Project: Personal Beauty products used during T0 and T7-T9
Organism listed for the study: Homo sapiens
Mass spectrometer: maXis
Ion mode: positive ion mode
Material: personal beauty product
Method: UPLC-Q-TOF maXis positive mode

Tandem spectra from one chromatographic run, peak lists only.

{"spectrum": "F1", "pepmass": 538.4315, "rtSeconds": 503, "mzs": [538.428, 511.453, 497.677, 494.763, 493.427, 447.709, 325.901, 306.917, 267.050, 239.144, 230.891, 184.886, 182.893, 117.054], "intensities": [1000, 688, 385, 376, 404, 395, 504, 504, 449, 596, 477, 550, 468, 560]}

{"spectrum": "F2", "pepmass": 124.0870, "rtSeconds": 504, "mzs": [124.088, 119.058, 101.062, 87.072, 86.994], "intensities": [1000, 218, 190, 187, 180]}

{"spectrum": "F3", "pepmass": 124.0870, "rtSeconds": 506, "mzs": [124.089, 100.956], "intensities": [1000, 85]}

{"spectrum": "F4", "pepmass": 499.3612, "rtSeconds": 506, "mzs": [499.357, 481.259, 404.739, 388.844, 369.804, 337.851, 285.814, 252.871, 243.895, 242.841, 232.122, 226.955, 184.885, 125.027], "intensities": [1000, 155, 133, 161, 133, 146, 187, 130, 190, 139, 174, 250, 187, 177]}

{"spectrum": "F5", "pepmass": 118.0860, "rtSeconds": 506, "mzs": [118.085, 100.077], "intensities": [1000, 281]}

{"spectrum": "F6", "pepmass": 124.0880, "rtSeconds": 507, "mzs": [124.086, 124.041, 123.965, 123.093], "intensities": [1000, 135, 153, 169]}

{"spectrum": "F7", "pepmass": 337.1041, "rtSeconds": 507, "mzs": [337.107, 335.251, 298.869, 281.205, 276.878, 270.848, 244.846, 242.847, 231.242, 168.042, 151.097, 146.045, 132.993], "intensities": [1000, 585, 266, 585, 351, 404, 458, 468, 202, 532, 372, 468, 426]}

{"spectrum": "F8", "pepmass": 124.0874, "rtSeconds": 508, "mzs": [124.111, 124.086, 124.034, 123.965], "intensities": [218, 1000, 207, 171]}

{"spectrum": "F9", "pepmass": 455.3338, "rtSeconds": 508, "mzs": [455.334, 453.396, 431.834, 407.788, 406.965, 395.727, 390.225, 386.801, 381.335, 352.823, 297.808, 225.122, 198.018, 189.017], "intensities": [1000, 176, 229, 208, 220, 196, 212, 216, 171, 294, 216, 155, 184, 204]}

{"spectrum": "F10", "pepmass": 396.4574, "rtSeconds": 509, "mzs": [396.457, 384.817, 375.784, 374.752, 349.894, 340.003, 297.246, 296.198, 271.319, 227.232, 184.892, 158.990, 142.936, 109.100], "intensities": [1000, 251, 251, 296, 296, 262, 302, 257, 268, 413, 307, 346, 251, 257]}

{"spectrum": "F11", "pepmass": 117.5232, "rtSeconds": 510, "mzs": [116.974], "intensities": [1000]}

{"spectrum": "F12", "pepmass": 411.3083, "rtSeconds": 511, "mzs": [411.309, 409.452, 389.287, 359.241, 354.311, 353.182, 285.045, 262.921, 242.872, 107.963, 81.070], "intensities": [1000, 233, 245, 209, 239, 227, 301, 350, 466, 331, 380]}
